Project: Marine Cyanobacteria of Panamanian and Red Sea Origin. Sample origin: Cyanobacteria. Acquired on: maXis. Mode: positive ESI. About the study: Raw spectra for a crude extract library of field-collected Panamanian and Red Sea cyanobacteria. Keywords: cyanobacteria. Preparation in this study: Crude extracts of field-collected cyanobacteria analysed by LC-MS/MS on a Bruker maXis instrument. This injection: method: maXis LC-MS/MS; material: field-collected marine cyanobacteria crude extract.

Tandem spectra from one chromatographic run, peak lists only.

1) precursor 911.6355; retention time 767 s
911.6373,100;856.5908,52;857.6035,42;909.6133,41;360.1814,40;742.4481,35;477.3162,31;332.1834,30;418.1831,29;354.1683,26;855.5770,25;378.1921,25;376.1713,24;400.1768,24

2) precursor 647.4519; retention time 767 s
647.4497,100;535.3231,16;423.1992,8;536.3275,7;211.0601,4;229.0711,3;193.0497,3;286.1437,2;190.1228,2;378.2295,2;424.1999,2;304.1501,2;149.0588,2;245.1170,2

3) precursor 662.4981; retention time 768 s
662.4921,100;550.3702,24;390.2418,16;308.1796,16;420.3092,12;551.3660,11;338.1591,10;659.4927,10;660.4571,8;449.2856,7;337.1605,7;401.9395,7;603.4027,7;380.7239,6

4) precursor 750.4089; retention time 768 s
709.3799,100;710.3834,52;711.3787,51;712.3787,25;747.5038,13;748.5192,10;693.3438,5;713.3909,4

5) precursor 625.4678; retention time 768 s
309.1329,100;253.0699,59;181.0481,40;383.2068,34;235.0613,25;207.0637,25;310.1331,25;163.0749,24;327.1451,24;384.2036,17;161.0637,16;209.0764,15;439.2691,11;623.5280,11

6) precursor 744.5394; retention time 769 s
744.5372,100;742.5203,45;709.3821,32;632.4131,16;281.1509,13;633.4119,12;251.0901,12;269.1027,10;630.3981,10;631.4050,9;207.1350,7;495.2955,6;290.1398,6;337.2151,6

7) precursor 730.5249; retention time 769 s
730.5219,100;391.2812,47;279.0870,29;728.0084,27;673.4612,26;239.0895,23;477.3165,22;728.5099,20;237.0750,20;233.0825,19;392.2908,16;727.5044,16;251.0886,15;294.1372,13

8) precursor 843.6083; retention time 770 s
843.6062,100;567.2941,50;783.5910,38;784.5916,33;217.1048,24;568.2988,24;566.2887,21;323.1578,19;649.4681,17;295.1621,16;306.1367,16;650.4689,15;324.1602,14;785.5925,12

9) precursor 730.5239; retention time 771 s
730.5228,100;477.3152,40;391.2802,36;294.1352,29;727.5115,22;478.3218,19;673.4669,17;279.0822,14;392.2841,13;728.5004,12;251.0926,11;554.4075,11;233.0820,11;305.1667,10

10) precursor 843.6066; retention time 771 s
843.6051,100;567.2968,43;566.2837,28;783.5927,25;193.1283,16;568.3010,14;784.5822,13;122.0955,12;323.1623,12;761.5948,11;324.1679,10;649.4888,9;407.1697,9;537.3472,8

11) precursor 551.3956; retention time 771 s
472.3633,100;548.6125,88;205.1621,77;299.3455,70;549.3937,58;548.4064,57;268.7539,53;250.2455,52;349.2265,50;460.3669,46;165.1260,38;147.1161,36;534.4895,36;327.2053,35

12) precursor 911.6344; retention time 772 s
911.6304,100;477.3164,27;415.2224,26;572.3926,26;418.1848,17;856.6091,13;573.3847,13;146.1154,12;388.2392,11;416.2250,11;747.5173,11;592.2757,11;855.5864,11;326.2341,10

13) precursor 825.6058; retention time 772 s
334.1645,100;770.5511,96;825.5977,82;288.1591,65;658.4257,52;768.5342,47;270.1450,42;771.5561,40;352.1738,39;260.1640,29;316.1543,28;823.5724,27;332.1490,25;656.4108,23

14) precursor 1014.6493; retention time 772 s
1014.6462,100;1012.6985,17;398.1932,15;957.6334,12;955.6354,12;895.6265,10;479.2728,10;954.6221,10;1011.6797,9;380.1874,9;416.2108,9;399.2141,8;1010.6727,8;194.0884,8

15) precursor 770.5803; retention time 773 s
770.5819,100;663.4083,75;146.1190,74;768.6083,45;551.2836,41;252.0953,37;766.4770,29;258.1850,28;327.0918,26;219.0628,25;767.6142,24;170.0514,24;350.2384,23;233.0977,23

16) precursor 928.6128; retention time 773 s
928.6132,100;326.1729,15;390.1895,15;868.5982,15;372.1803,14;925.5468,13;354.1663,13;925.6472,13;926.6570,12;816.4880,11;869.6095,10;345.1844,9;373.1869,9;756.4683,8

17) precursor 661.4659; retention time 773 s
661.4660,100;269.1053,18;658.4958,17;489.3142,15;550.3505,14;659.4822,13;390.2524,13;187.0748,12;273.1833,11;507.3277,9;326.1626,8;549.3409,8;291.2052,8;288.1115,7

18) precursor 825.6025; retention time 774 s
825.5944,100;334.1669,78;770.5528,47;306.1671,36;477.3176,36;332.1465,34;374.1581,32;768.5359,30;260.1629,26;352.1790,25;288.1600,20;658.4281,20;328.1566,20;716.4269,20

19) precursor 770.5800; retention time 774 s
770.5789,100;663.4084,49;146.1157,43;767.6115,29;768.4824,26;664.4192,23;391.2786,19;307.0771,18;333.2045,18;477.2010,18;533.2859,17;551.2849,17;251.0927,16;767.5579,16

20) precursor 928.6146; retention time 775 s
928.6125,100;390.1931,18;868.5891,15;372.1788,15;869.5995,9;354.1728,8;326.1761,8;344.1830,7;925.5497,6;756.4673,6;925.6505,5;391.1961,5;926.5429,4;408.1957,4

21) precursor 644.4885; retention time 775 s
535.3231,100;390.2455,71;644.4861,64;211.0613,42;391.2794,35;475.2999,30;423.1973,28;587.4273,26;363.1768,23;213.0753,19;536.3305,16;373.2324,15;388.2271,15;193.0499,15

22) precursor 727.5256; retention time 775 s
269.1030,100;293.1712,86;251.0925,64;250.1436,60;270.1051,32;727.5269,31;233.0803,30;208.1333,27;223.1004,27;205.0909,26;349.2397,25;382.2345,20;554.3669,20;159.0850,19

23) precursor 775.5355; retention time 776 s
775.5328,100;663.4050,13;551.2829,9;773.5875,6;664.4122,6;533.2721,5;645.3912,4;771.5816,4;552.2947,4;772.5505,4;646.3999,3;283.1687,3;665.4183,2;589.3442,2

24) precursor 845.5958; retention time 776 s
845.5950,100;567.2960,57;842.5748,30;843.5875,27;566.2896,26;568.3035,22;122.0952,13;569.3046,11;318.1680,6;722.5377,6;309.1329,6;782.5589,6;783.5654,6;390.1971,5

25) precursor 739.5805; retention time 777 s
269.1032,100;684.5154,90;572.3898,68;308.1477,57;632.4127,56;251.0925,49;244.1340,39;233.0819,32;306.1336,25;381.2271,24;518.2639,23;290.1389,23;630.3999,23;520.2846,22

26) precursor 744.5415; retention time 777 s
744.5392,100;251.0923,46;269.1020,32;687.4818,17;233.0812,15;742.5245,15;684.5179,14;572.3900,13;308.1513,12;575.3536,11;632.4127,11;205.0850,9;270.1066,8;223.0967,7

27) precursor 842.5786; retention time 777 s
842.5754,100;567.2968,37;346.1657,25;782.5515,19;318.1726,14;328.1517,11;568.2974,10;839.6073,10;670.4282,10;566.2901,9;730.4440,7;300.1581,7;347.1681,7;783.5604,7

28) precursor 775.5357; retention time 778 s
775.5339,100;663.4065,22;773.5907,12;551.2832,10;533.2718,9;664.4139,8;645.3959,8;772.4969,4;665.4212,4;772.5748,3;590.3215,3;646.3923,3;206.1254,3;773.4899,3

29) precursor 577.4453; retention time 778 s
577.4441,100;575.4277,21;295.1867,20;296.1912,6;575.3596,4;536.4039,4;172.1221,4;574.4192,3;253.1413,3;574.4947,2

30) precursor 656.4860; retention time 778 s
656.4869,100;225.0755,69;549.3423,63;544.3567,34;404.2290,25;377.1898,24;467.3354,24;197.0807,23;390.2479,21;179.0703,19;207.0612,18;547.3722,18;468.3411,17;601.4517,17

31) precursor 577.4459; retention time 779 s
577.4421,100;295.1887,15;575.4315,13;296.1931,5;575.3796,5;535.3928,3;575.4900,3;271.9977,3;133.0573,3;442.7341,3;253.1432,2;237.1472,2;561.4568,2;574.4142,2

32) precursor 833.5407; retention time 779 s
831.5927,100;833.5366,69;295.1168,66;830.5806,59;277.1068,46;259.0955,16;249.1127,14;203.1069,14;829.6011,13;296.1216,13;334.1713,13;364.1772,13;282.1505,11;335.1696,10

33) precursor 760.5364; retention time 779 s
760.5321,100;548.3917,21;758.5744,20;757.5670,19;538.3481,18;650.4617,18;648.4151,17;122.0961,14;757.7230,10;476.2595,9;702.4938,9;645.4531,9;649.4025,9;549.3845,9

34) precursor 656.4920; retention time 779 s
549.3391,100;225.0755,75;656.4850,60;437.2150,35;467.3381,32;489.3084,31;179.0699,31;197.0809,28;377.1937,25;653.5742,18;419.1972,17;226.0798,17;544.3538,16;151.0779,15

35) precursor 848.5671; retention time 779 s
845.5942,100;567.2962,79;846.5944,70;568.2986,38;566.2880,29;844.5815,26;848.5711,20;569.3035,10;787.5306,7;494.2663,6;245.1124,6;846.7009,6;566.3582,6;275.0963,6

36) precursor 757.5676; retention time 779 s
757.5671,100;390.2489,26;647.4458,25;645.4437,25;755.5942,16;364.1700,15;712.3885,14;436.2723,13;123.1031,13;754.5892,13;696.5079,13;351.2175,12;549.3851,12;649.4175,12

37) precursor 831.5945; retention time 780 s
831.5928,100;829.5938,46;295.1173,42;277.1097,39;334.1635,23;828.5602,22;249.1088,17;259.0973,17;661.4573,14;770.5544,10;719.4700,10;774.5729,9;278.1142,9;251.0936,9

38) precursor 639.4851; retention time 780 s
225.0754,100;467.3359,26;179.0714,25;207.0654,24;197.0809,19;151.0757,19;226.0789,18;468.3394,13;337.2019,12;388.2317,11;355.2177,10;243.0844,8;227.0859,7;153.0526,6

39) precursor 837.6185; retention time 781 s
346.1655,100;782.5520,63;300.1603,36;364.1769,31;318.1699,30;670.4280,29;328.1549,28;282.1488,26;347.1666,22;730.4466,20;837.6120,18;783.5615,18;610.4045,16;255.1354,12

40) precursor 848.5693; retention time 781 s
845.5927,100;846.5947,79;844.5844,35;567.2947,19;848.5574,14;566.2871,7;568.2970,7;355.0652,4;546.1123,4;347.1688,4;785.5665,4

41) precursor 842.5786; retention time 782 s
842.5759,100;346.1657,21;782.5538,11;567.2964,11;300.1593,7;670.4266,6;347.1682,6;318.1704,6;328.1534,6;783.5604,6;364.1737,5;272.1654,4;671.4329,4;730.4503,3

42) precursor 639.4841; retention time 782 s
225.0747,100;355.2108,24;467.3352,23;179.0696,23;207.0647,19;243.0851,18;226.0776,13;197.0809,12;151.0758,11;161.0589,11;388.2350,10;133.0647,10;356.2183,9;264.1231,8

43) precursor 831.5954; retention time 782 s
831.5962,100;295.1176,39;277.1075,36;829.5872,31;661.4645,23;259.0982,21;719.4683,19;828.5569,16;720.4770,15;663.4772,14;827.6068,13;231.1035,13;662.4647,11;346.1617,10

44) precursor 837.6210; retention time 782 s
346.1651,100;782.5515,50;318.1712,29;300.1588,27;730.4523,19;670.4283,18;347.1695,18;783.5615,17;364.1747,16;328.1535,16;671.4437,14;610.4041,14;558.3063,13;282.1459,12

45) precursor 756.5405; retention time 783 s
756.5381,100;320.1481,29;584.3907,10;122.0953,10;696.5173,8;321.1522,8;274.1433,7;302.1401,7;644.4108,6;697.5207,5;585.3966,5;256.1328,5;472.2654,4;246.1519,4

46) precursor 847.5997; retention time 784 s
845.5928,100;567.2947,86;847.6026,37;843.5833,36;568.3039,26;844.5908,26;566.2876,20;569.3009,10;845.4882,8;783.5720,5;323.1598,5;479.2419,5;346.1674,5;494.2619,5

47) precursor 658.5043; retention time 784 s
225.0761,100;658.5022,96;489.3193,37;207.0655,35;601.4437,26;546.3759,23;377.1934,17;549.3406,17;161.0598,15;179.0706,13;602.4474,8;226.0783,8;189.0552,7;547.3792,7

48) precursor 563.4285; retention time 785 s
563.4275,100;264.2662,26;548.5427,20;561.4063,14;549.5408,14;282.2780,13;309.3199,10;310.3152,10;560.3904,9;451.3012,8;452.3030,8;560.9072,8;275.1327,7;163.0349,7

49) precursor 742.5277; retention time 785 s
742.5275,100;251.0905,29;740.5684,21;391.2836,18;682.4955,16;575.4348,15;739.5629,15;233.0807,14;572.3826,12;308.1496,11;403.2109,11;463.2306,10;570.3816,10;687.4879,10

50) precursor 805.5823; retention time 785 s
805.5812,100;656.4803,12;803.5663,12;701.6614,11;256.2334,9;320.1438,9;802.5328,9;658.4937,9;803.5017,9;549.3474,8;146.1207,8;801.6139,8;123.0797,8;531.4238,8

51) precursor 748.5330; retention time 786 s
748.5290,100;320.1477,33;688.5099,31;251.0909,27;709.3794,16;450.2831,16;554.4070,13;689.5144,13;745.5388,13;228.0872,12;256.1339,11;562.4086,11;711.3864,10;666.5270,10

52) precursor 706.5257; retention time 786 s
706.5226,100;594.3986,26;336.2240,19;703.5046,17;438.2852,13;105.0660,12;704.4948,11;290.2065,11;207.0603,11;218.1161,11;494.3458,11;234.1492,11;358.2734,11;358.3274,10

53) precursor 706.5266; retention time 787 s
706.5262,100;436.2678,12;482.2860,11;336.2143,11;551.4127,10;594.4059,10;262.1409,9;290.2059,9;449.3451,9;703.5087,9;159.1153,9;177.0903,8;390.2614,8;392.2857,7

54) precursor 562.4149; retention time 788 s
562.4125,100;337.1655,70;282.2794,61;264.2670,53;310.3088,44;559.3846,41;548.5334,34;449.2944,32;559.5201,31;191.1795,23;281.2901,19;209.1309,18;530.3928,18;441.3343,16

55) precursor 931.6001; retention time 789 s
565.2812,100;929.6378,65;566.2824,63;323.1147,57;928.6138,54;928.6866,51;869.6310,26;653.2967,24;390.1905,19;567.2882,19;563.3727,19;845.5867,18;305.1037,17;326.1753,17

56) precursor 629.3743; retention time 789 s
629.3757,100;627.4941,15;227.1828,12;145.1011,11;349.1900,11;610.5690,9;599.3835,8;157.1222,8;354.2626,8;489.3166,8;172.1373,8;134.0966,8;343.2396,8;625.5295,7

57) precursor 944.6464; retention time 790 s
944.6481,100;941.6487,82;942.6389,49;395.1285,45;377.1240,34;942.7208,28;451.1952,26;293.1714,26;889.5975,23;331.1175,20;887.5911,19;625.3430,18;882.6292,17;146.1187,16

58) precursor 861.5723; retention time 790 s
861.5745,100;859.6133,45;581.3138,26;858.6041,21;801.5493,13;580.3079,12;146.1155,12;351.1091,11;582.3135,8;689.4246,7;311.1144,7;306.1058,7;803.5733,7;361.1649,6

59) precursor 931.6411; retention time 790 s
931.6458,100;565.2821,59;566.2874,47;929.6415,46;928.6863,43;323.1131,26;928.6118,21;871.6265,19;653.3060,17;844.5884,16;305.1017,14;567.2857,13;870.6469,13;869.6185,12

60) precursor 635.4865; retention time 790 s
635.4891,100;633.4302,13;353.2325,10;243.0858,6;337.2034,5;632.5294,5;593.4349,5;282.1354,5;632.4610,5;106.1330,4;633.5859,4;226.0861,4;199.0352,4;479.3892,4

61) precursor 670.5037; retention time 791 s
670.5027,100;558.3770,30;177.0864,16;559.3787,14;446.2549,13;390.2428,12;629.3685,10;337.2337,10;447.2520,8;630.3813,7;193.1198,7;666.5839,6;667.5797,6;225.0735,6

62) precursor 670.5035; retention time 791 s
670.5004,100;446.2526,36;558.3765,29;559.3762,17;177.0907,16;193.1167,8;560.3707,8;629.3719,6;497.3763,6;338.2332,5;337.2343,5;447.2543,5;390.2464,5;265.1763,5

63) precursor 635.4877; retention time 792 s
635.4862,100;353.2306,14;354.2345,9;225.0785,8;593.4361,6;633.4279,6;295.1933,6;397.1776,5;587.4688,5;172.1145,5;311.1832,4;633.5424,4;632.4505,4;467.3321,4

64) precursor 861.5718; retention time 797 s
861.5709,100;293.1004,27;858.6125,27;859.6115,25;311.1119,22;351.1077,18;333.0942,15;581.3149,15;801.5511,14;291.0835,12;803.5666,11;244.1728,11;335.2205,10;334.1035,9

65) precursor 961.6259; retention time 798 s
961.6213,100;958.6543,99;959.6611,60;349.1288,30;957.6437,17;406.1867,17;367.1399,14;898.6395,14;331.1202,12;901.6013,12;303.1201,11;285.1136,11;902.6111,10;257.1194,9

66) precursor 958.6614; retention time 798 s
958.6567,100;956.6374,40;349.1287,33;898.6368,16;285.1104,15;388.1771,11;367.1371,11;902.6155,11;321.1381,9;406.1820,9;899.6339,8;896.6193,8;331.1140,8;405.1810,8

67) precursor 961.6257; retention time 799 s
961.6200,100;958.6591,91;959.6641,63;349.1278,30;901.6021,21;898.6311,18;957.6480,17;902.6073,16;367.1398,12;303.1239,12;331.1210,10;406.1859,10;321.1310,9;371.1670,9

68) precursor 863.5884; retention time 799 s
863.5817,100;861.5681,62;311.1136,23;801.5524,16;859.6129,16;293.1019,12;860.6185,12;802.5577,12;287.0948,12;582.3235,9;291.0848,8;259.0919,8;333.0969,8;803.5574,8

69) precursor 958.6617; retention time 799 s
958.6566,100;349.1251,40;956.6408,34;350.1330,19;423.1968,15;901.6001,15;898.6297,13;285.1114,13;303.1241,11;321.1327,10;342.1761,9;899.6422,9;406.1902,9;367.1385,8

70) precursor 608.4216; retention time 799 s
608.4211,100;605.4185,16;244.1695,7;209.0682,6;605.4711,6;156.1426,6;284.2655,6;352.2873,6;606.4187,4;355.0648,4

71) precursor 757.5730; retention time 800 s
757.5692,100;645.4440,20;431.2552,12;432.2392,12;515.3758,11;433.2434,8;320.1562,6;543.3826,6;516.3822,6;646.4421,6;256.1332,5;299.0587,5;544.3665,4;257.1395,4

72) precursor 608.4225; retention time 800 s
608.4210,100;606.4255,16;605.3984,14;153.1238,8;108.0881,7;605.4472,7

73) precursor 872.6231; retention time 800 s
872.6162,100;870.6039,44;591.2639,26;323.1179,26;420.2034,16;595.3298,14;760.5125,13;761.4982,13;869.5284,13;594.3110,12;592.2666,12;812.6058,11;574.4013,10;646.3428,10

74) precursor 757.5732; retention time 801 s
757.5701,100;515.3843,15;645.4407,12;431.2544,9;516.3813,7;646.4432,7;432.2401,5;306.2031,5;544.3635,5;433.2440,4;403.2567,3;543.3690,3;545.3628,3;533.3161,3

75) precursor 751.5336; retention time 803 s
751.5309,100;749.5366,30;495.2838,28;709.3738,26;749.4855,24;710.3909,17;747.5146,14;437.2136,12;455.2282,10;748.5160,10;185.0418,9;99.0451,9;431.2510,9;711.3875,8

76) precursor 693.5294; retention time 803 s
693.5264,100;691.4569,17;690.5220,8;412.2721,7;271.1519,6;339.1570,6;689.5264,6;353.2389,6;691.5615,6;339.2356,6;267.0935,5;417.1099,5;390.2461,4

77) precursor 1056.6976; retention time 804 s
1056.7000,100;996.6589,12;997.6674,11;945.6049,9;998.6810,9;444.2021,8;462.2034,7;332.1237,6;426.1895,6;472.2742,6;377.1239,5;887.5722,5

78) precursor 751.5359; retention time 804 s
751.5350,100;495.2912,25;497.3131,19;747.5284,12;498.3116,11;709.3859,11;748.5897,11;710.3778,9;749.5046,8;496.2973,7;343.2574,7;748.5302,7;233.0782,7;653.3097,6

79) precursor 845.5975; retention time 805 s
845.5962,100;567.2977,68;566.2896,36;568.2994,28;843.6106,19;569.3027,6;842.6489,3;494.2640,3

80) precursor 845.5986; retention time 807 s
845.5965,100;567.2982,76;566.2881,20;568.2992,20;843.6089,19;783.5916,5;569.3043,5;784.5899,4;842.6450,4

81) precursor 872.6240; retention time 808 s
872.6207,100;323.1132,89;305.1028,44;815.5630,30;259.0959,21;870.6063,20;362.1582,20;277.1059,17;287.0913,16;816.5686,16;703.4338,14;812.6026,12;379.1762,10;324.1178,10

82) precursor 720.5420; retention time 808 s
720.5402,100;608.4163,25;496.2924,22;278.1363,20;436.2709,15;609.4236,13;497.2975,10;280.1520,9;325.1434,7;260.1276,7;234.1534,7;718.4772,7;324.1428,6;548.3964,6

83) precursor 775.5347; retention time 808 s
775.5337,100;267.0851,19;663.4073,16;221.0831,11;249.0758,9;285.0966,8;664.4070,7;665.4146,7;268.0878,5;551.2830,5;719.4672,5;717.5267,5;772.5518,4;223.0985,4

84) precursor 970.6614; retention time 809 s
970.6582,100;418.1839,16;400.1773,12;910.6321,10;122.0957,10;799.5205,8;911.6489,7;854.5956,6;967.7036,6;382.1621,6;354.1705,6;400.2430,6;591.2981,6;344.1798,5

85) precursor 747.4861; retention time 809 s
747.4855,100;511.2704,82;745.5586,38;512.2751,31;283.1688,18;633.4313,8;634.4437,8;513.2728,8;438.2318,7;744.5768,7;339.2383,6;521.2963,5;494.2750,5;709.3773,5

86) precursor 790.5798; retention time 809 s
790.5809,100;788.5908,19;548.3827,13;323.1076,11;549.3923,9;678.4449,8;436.2304,8;679.5228,8;786.5602,7;787.6162,7;680.4496,6;679.4585,6;247.1374,6;788.6478,6

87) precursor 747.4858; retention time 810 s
747.4918,100;511.2716,87;745.5674,36;512.2726,36;283.1730,13;633.4323,10;709.3905,8;744.5231,8;284.1732,8;694.5123,8;493.2554,7;638.4525,7;521.3148,6;310.2518,6

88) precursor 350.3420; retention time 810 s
350.3438,100;288.1977,5

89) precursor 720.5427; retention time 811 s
720.5386,100;496.2903,31;608.4153,26;324.1424,17;497.2893,16;278.1403,16;436.2694,10;234.1478,9;609.4215,8;262.1533,7;564.4174,6;260.1262,6;391.2662,6;452.3026,6

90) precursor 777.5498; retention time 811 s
777.5455,100;775.5331,84;249.0774,24;267.0846,20;265.0658,19;663.4041,16;774.5854,10;285.1040,9;664.4076,8;715.4996,8;774.4890,8;239.0919,8;666.5499,8;247.0537,8

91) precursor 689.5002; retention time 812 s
689.4976,100;465.2458,46;577.3654,37;687.5190,35;686.5317,20;578.3666,16;687.9899,13;687.5915,12;686.4432,10;686.9855,9;353.1159,9;577.4445,8;579.3721,7;628.5408,6
